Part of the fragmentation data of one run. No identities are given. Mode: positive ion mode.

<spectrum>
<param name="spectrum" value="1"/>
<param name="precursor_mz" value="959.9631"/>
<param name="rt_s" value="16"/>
<mz>165.056 474.090 504.760 620.750 657.048 671.905 687.980 694.276 695.110 703.739 719.600 922.010 939.657 959.968</mz>
<int>9 9 10 10 9 10 11 14 10 11 11 9 12 100</int>
</spectrum>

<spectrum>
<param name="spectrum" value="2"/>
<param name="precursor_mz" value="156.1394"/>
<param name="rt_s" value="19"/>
<mz>83.046 84.054 88.935 98.979 111.983 112.992 115.032 116.987 129.995 132.957 137.056 142.983 150.968 156.139</mz>
<int>7 6 6 6 25 7 7 13 13 16 6 6 29 100</int>
</spectrum>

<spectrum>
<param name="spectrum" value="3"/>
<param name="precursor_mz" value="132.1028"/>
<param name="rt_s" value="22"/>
<mz>86.096 87.101 93.021 120.042 132.104</mz>
<int>83 8 12 7 100</int>
</spectrum>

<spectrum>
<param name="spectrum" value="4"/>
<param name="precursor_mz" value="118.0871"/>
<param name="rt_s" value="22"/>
<mz>90.949 118.086</mz>
<int>11 100</int>
</spectrum>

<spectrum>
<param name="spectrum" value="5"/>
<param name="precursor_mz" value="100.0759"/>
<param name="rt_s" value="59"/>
<mz>99.043 100.077</mz>
<int>9 100</int>
</spectrum>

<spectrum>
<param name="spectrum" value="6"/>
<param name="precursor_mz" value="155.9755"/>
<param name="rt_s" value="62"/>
<mz>91.054 111.992 124.971 127.107 129.997 132.960 139.965 142.957 150.971 151.970</mz>
<int>24 40 36 34 22 100 26 28 45 24</int>
</spectrum>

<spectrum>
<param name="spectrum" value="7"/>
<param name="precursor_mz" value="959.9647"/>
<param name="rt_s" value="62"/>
<mz>420.201 433.415 444.928 455.993 528.844 629.466 716.037 765.041 795.631 821.909 860.111 922.018 958.000 959.971</mz>
<int>10 20 10 10 12 13 13 12 10 12 10 15 14 100</int>
</spectrum>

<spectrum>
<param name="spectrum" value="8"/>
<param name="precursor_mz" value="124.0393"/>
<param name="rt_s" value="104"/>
<mz>84.961 124.040</mz>
<int>4 100</int>
</spectrum>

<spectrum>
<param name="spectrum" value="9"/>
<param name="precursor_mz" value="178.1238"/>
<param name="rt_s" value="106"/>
<mz>91.052 99.059 104.052 112.990 119.051 120.053 121.116 131.001 149.018 150.012 161.000 167.022 178.125</mz>
<int>6 2 3 4 21 3 1 8 3 3 3 9 100</int>
</spectrum>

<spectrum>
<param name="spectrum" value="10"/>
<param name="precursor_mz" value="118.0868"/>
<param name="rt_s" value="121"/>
<mz>90.947 118.086</mz>
<int>9 100</int>
</spectrum>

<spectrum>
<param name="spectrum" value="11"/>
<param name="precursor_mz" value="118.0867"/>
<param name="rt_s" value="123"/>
<mz>90.944 118.088</mz>
<int>11 100</int>
</spectrum>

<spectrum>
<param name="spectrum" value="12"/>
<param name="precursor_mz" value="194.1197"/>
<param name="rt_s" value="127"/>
<mz>106.079 134.972 135.046 136.046 161.003 164.986 166.986 168.981 171.998 194.121</mz>
<int>16 5 22 7 12 15 9 13 11 100</int>
</spectrum>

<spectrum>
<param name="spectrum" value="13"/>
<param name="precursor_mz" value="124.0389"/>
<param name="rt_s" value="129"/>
<mz>112.507 124.039</mz>
<int>4 100</int>
</spectrum>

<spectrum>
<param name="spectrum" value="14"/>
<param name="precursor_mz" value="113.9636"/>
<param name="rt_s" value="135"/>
<mz>113.094 113.964 114.056 114.092</mz>
<int>8 100 21 8</int>
</spectrum>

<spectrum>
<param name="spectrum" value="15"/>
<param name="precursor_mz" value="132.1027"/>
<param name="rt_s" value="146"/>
<mz>84.014 86.094 88.015 98.019 99.020 108.987 112.027 113.961 121.032 127.038 132.103</mz>
<int>5 69 8 6 4 6 14 8 6 3 100</int>
</spectrum>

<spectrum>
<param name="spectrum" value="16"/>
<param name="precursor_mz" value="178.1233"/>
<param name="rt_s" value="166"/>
<mz>87.105 93.021 97.989 98.977 104.052 114.974 119.004 119.050 131.000 139.019 149.009 167.025 178.123</mz>
<int>15 13 9 13 13 11 10 29 38 13 9 22 100</int>
</spectrum>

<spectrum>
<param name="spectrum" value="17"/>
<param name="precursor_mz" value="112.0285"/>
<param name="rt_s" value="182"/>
<mz>84.013 93.020 97.011 99.019 100.940 108.026 108.849 112.028</mz>
<int>17 91 16 30 6 10 6 100</int>
</spectrum>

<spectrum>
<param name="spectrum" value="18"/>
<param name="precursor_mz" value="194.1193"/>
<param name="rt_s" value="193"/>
<mz>106.034 107.048 109.993 119.052 120.083 124.091 130.076 131.004 133.086 135.046 139.968 155.023 155.800 194.120</mz>
<int>8 5 6 8 6 6 6 12 5 22 5 5 8 100</int>
</spectrum>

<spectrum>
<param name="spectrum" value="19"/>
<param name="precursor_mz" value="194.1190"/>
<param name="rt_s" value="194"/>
<mz>113.031 121.036 134.977 135.042 148.879 148.993 164.992 170.974 192.122 194.120</mz>
<int>10 10 11 15 9 9 10 16 13 100</int>
</spectrum>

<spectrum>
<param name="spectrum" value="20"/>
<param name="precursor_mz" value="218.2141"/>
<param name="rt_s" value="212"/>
<mz>131.977 137.014 149.014 158.997 164.947 167.025 173.081 195.019 197.120 200.001 206.126 207.142 211.011 218.212</mz>
<int>8 7 17 9 5 5 8 11 10 8 11 8 5 100</int>
</spectrum>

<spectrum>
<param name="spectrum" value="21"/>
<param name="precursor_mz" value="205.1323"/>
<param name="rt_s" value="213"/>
<mz>102.969 135.002 140.005 157.015 205.134</mz>
<int>8 9 6 5 100</int>
</spectrum>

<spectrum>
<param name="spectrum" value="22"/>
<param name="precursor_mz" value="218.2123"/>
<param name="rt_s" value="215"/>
<mz>109.100 112.078 112.989 116.000 149.014 164.077 167.027 170.059 177.009 195.018 214.996 215.025 218.216</mz>
<int>9 12 12 6 19 12 8 17 7 18 9 12 100</int>
</spectrum>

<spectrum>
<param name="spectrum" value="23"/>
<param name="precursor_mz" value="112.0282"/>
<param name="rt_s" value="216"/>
<mz>90.015 93.021 97.031 102.025 109.042 112.029</mz>
<int>11 12 12 8 10 100</int>
</spectrum>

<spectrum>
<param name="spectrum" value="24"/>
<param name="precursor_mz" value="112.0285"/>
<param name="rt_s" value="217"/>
<mz>75.010 84.015 88.004 90.016 92.992 93.020 95.016 97.012 97.994 98.007 99.020 101.989 109.018 112.029</mz>
<int>3 13 8 4 3 36 3 4 3 2 19 3 14 100</int>
</spectrum>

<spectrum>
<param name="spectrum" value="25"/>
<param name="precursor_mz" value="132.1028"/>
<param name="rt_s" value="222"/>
<mz>86.096 102.003 120.023 129.048 132.104</mz>
<int>87 4 5 2 100</int>
</spectrum>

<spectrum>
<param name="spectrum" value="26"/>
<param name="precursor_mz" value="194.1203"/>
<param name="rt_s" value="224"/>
<mz>120.083 135.044 146.974 147.029 148.975 149.013 153.967 162.967 164.979 167.028 175.079 185.036 190.989 194.120</mz>
<int>7 15 10 11 7 5 5 9 4 6 7 8 6 100</int>
</spectrum>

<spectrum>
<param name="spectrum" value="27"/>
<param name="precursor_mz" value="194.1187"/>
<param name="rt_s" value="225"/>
<mz>120.085 125.002 135.041 135.083 137.057 140.022 149.033 150.060 164.985 171.981 172.986 175.856 190.988 194.121</mz>
<int>22 7 7 9 13 15 9 13 27 5 12 5 8 100</int>
</spectrum>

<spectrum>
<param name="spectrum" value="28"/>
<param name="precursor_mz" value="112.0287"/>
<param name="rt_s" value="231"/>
<mz>84.005 88.959 93.021 94.007 99.020 106.016 107.024 112.029</mz>
<int>6 9 12 9 33 10 6 100</int>
</spectrum>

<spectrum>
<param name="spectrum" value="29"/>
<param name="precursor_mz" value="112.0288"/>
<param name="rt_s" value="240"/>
<mz>79.018 84.005 93.019 98.019 99.020 100.014 107.024 110.029 112.030</mz>
<int>9 10 18 11 17 20 7 10 100</int>
</spectrum>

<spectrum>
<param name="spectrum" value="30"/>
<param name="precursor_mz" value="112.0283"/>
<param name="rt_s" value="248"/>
<mz>84.014 89.006 93.021 99.021 103.972 112.027</mz>
<int>12 9 38 33 9 100</int>
</spectrum>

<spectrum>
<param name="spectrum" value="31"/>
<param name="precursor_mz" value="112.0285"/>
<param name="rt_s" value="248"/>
<mz>80.009 93.020 97.007 99.016 105.029 106.017 109.031 112.028</mz>
<int>8 41 8 13 8 8 9 100</int>
</spectrum>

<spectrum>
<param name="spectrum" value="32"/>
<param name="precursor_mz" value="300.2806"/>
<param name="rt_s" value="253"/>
<mz>135.117 146.980 178.039 184.060 185.037 186.015 203.064 208.986 235.164 258.271 264.043 273.885 290.106 300.277</mz>
<int>10 8 11 9 12 9 14 10 11 9 14 13 10 100</int>
</spectrum>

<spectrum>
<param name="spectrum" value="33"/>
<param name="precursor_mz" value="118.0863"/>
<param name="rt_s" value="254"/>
<mz>85.945 98.976 100.073 107.023 113.044 118.088</mz>
<int>4 8 4 4 3 100</int>
</spectrum>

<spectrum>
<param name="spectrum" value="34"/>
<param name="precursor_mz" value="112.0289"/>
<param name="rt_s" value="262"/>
<mz>84.016 90.015 93.020 97.009 99.020 100.033 108.025 112.028</mz>
<int>5 11 32 6 27 6 5 100</int>
</spectrum>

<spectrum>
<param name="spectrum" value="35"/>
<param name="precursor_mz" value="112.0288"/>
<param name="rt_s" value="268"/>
<mz>75.009 84.014 93.021 97.008 97.024 99.018 100.008 102.026 109.019 112.029</mz>
<int>11 9 48 8 10 31 9 9 6 100</int>
</spectrum>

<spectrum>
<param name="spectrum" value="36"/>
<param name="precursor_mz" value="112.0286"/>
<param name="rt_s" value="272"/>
<mz>82.981 84.016 88.021 90.003 93.021 99.022 100.024 100.047 106.017 109.023 112.028</mz>
<int>6 18 6 4 11 5 8 9 16 6 100</int>
</spectrum>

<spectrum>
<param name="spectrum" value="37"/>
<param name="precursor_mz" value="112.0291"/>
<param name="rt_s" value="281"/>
<mz>84.011 84.037 88.017 88.951 89.010 90.014 93.022 94.021 95.016 99.021 107.004 109.033 112.028</mz>
<int>2 7 7 4 8 9 53 5 5 36 5 6 100</int>
</spectrum>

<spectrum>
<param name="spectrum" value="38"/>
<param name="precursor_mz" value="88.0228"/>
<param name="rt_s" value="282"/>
<mz>77.999 86.006</mz>
<int>100 36</int>
</spectrum>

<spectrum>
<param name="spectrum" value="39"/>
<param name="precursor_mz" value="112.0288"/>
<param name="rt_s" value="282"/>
<mz>84.016 88.024 89.011 90.942 93.022 98.948 99.001 99.081 99.867 100.021 106.965 107.013 109.034 112.029</mz>
<int>22 22 13 19 69 14 13 13 11 22 17 15 19 100</int>
</spectrum>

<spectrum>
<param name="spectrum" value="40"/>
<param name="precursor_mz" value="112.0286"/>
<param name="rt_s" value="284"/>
<mz>89.012 90.015 93.019 98.015 99.020 102.110 103.029 107.008 108.025 112.029</mz>
<int>11 12 76 12 44 6 16 9 8 100</int>
</spectrum>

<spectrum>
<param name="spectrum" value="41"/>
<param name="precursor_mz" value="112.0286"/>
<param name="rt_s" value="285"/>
<mz>75.012 84.014 87.999 99.020 103.027 106.132 106.965 109.027 112.029</mz>
<int>18 13 10 35 19 12 9 11 100</int>
</spectrum>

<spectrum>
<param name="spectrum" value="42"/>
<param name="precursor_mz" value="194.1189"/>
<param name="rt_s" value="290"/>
<mz>83.085 110.976 112.988 128.926 130.988 131.002 135.043 137.098 149.010 151.085 170.979 171.959 189.987 194.120</mz>
<int>5 4 4 8 5 5 20 5 4 6 5 10 6 100</int>
</spectrum>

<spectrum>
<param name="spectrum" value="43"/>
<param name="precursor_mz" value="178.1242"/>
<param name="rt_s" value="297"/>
<mz>131.002 145.064 145.937 149.013 167.024 173.050 178.125</mz>
<int>17 8 6 32 14 7 100</int>
</spectrum>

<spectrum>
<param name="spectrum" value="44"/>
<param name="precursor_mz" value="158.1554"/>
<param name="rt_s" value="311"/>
<mz>90.975 106.992 112.030 114.972 131.004 141.958 146.026 147.022 158.157</mz>
<int>8 23 29 9 11 8 11 11 100</int>
</spectrum>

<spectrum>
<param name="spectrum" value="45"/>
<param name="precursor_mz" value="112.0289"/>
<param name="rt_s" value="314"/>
<mz>84.013 90.016 93.019 99.019 106.029 107.014 107.029 112.028</mz>
<int>11 10 37 19 15 12 12 100</int>
</spectrum>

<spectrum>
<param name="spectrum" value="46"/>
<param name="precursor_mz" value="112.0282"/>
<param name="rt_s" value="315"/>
<mz>79.017 84.016 88.953 93.021 97.011 103.022 112.029</mz>
<int>7 27 5 51 9 5 100</int>
</spectrum>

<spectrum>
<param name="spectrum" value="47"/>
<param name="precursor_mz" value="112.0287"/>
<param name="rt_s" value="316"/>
<mz>83.998 84.013 88.027 93.019 99.021 107.023 109.022 112.029</mz>
<int>8 9 9 46 14 6 12 100</int>
</spectrum>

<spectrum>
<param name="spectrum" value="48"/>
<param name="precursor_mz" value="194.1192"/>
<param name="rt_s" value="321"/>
<mz>131.002 135.042 149.012 150.964 152.955 164.987 169.032 171.948 176.973 177.147 178.166</mz>
<int>100 66 36 36 32 46 60 66 40 22 32</int>
</spectrum>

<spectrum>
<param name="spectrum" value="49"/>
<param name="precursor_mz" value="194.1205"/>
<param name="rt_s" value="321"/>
<mz>117.067 135.044 136.084 140.145 148.005 150.063 153.075 166.013 167.036 170.116 171.971 181.040 191.007 194.120</mz>
<int>10 15 11 11 11 7 6 10 10 9 8 11 5 100</int>
</spectrum>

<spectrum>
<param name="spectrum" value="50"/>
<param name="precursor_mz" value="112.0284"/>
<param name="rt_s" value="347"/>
<mz>79.019 82.985 89.001 93.017 98.021 99.006 109.035 112.029</mz>
<int>8 12 10 22 6 9 9 100</int>
</spectrum>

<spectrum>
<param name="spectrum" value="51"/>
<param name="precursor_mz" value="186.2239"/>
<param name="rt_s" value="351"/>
<mz>97.995 139.036 145.123 147.000 167.025 180.999 181.947 186.226</mz>
<int>9 12 6 10 13 10 5 100</int>
</spectrum>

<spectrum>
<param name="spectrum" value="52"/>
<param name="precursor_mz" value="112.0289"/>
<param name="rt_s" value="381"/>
<mz>88.025 93.021 99.018 100.031 107.023 109.029 112.028</mz>
<int>7 42 25 19 22 11 100</int>
</spectrum>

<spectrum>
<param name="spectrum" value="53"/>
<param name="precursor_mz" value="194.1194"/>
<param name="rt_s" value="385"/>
<mz>131.001 135.044 135.122 136.003 147.982 153.976 158.009 170.958 171.010 172.977 184.103 194.120</mz>
<int>6 62 13 9 7 11 6 13 10 7 9 100</int>
</spectrum>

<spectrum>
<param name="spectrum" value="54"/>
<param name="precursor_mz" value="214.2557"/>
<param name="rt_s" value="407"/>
<mz>83.022 125.988 131.006 131.935 137.134 143.961 143.998 162.017 167.936 186.031 191.024 214.258</mz>
<int>11 9 13 12 7 11 18 11 11 11 8 100</int>
</spectrum>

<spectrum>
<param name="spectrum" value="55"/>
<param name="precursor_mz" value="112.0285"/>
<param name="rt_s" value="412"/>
<mz>88.952 90.048 93.020 99.020 100.926 101.030 102.028 112.029</mz>
<int>9 11 100 40 12 4 14 50</int>
</spectrum>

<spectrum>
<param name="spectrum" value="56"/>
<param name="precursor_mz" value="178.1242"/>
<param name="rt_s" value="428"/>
<mz>84.047 86.978 100.990 112.032 119.048 131.001 133.173 159.011 162.101 176.063 178.126</mz>
<int>9 7 9 7 6 16 4 6 13 11 100</int>
</spectrum>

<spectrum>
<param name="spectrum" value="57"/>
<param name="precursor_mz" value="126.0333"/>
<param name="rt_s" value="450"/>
<mz>84.959 102.972 110.063 124.087</mz>
<int>100 21 12 15</int>
</spectrum>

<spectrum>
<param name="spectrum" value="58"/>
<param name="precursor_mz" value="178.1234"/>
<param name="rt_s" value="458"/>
<mz>80.058 119.052 131.003 137.019 149.015 166.918 167.033 178.125</mz>
<int>12 20 8 8 23 3 21 100</int>
</spectrum>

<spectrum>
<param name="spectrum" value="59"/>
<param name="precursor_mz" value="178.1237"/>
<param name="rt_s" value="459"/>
<mz>119.004 121.068 131.002 140.999 149.017 149.069 155.026 159.987 167.028 178.125</mz>
<int>14 16 22 12 13 5 31 12 9 100</int>
</spectrum>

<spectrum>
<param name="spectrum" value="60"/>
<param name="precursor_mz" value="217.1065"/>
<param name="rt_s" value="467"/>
<mz>134.885 137.927 149.014 156.062 159.010 167.028 174.127 174.955 175.090 177.015 192.971 195.028 196.105 217.104</mz>
<int>10 12 10 8 6 13 7 8 7 33 8 8 9 100</int>
</spectrum>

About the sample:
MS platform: maXis
Run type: blank
Data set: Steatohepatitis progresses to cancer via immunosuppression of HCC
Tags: HCC, NAFLD, NASH
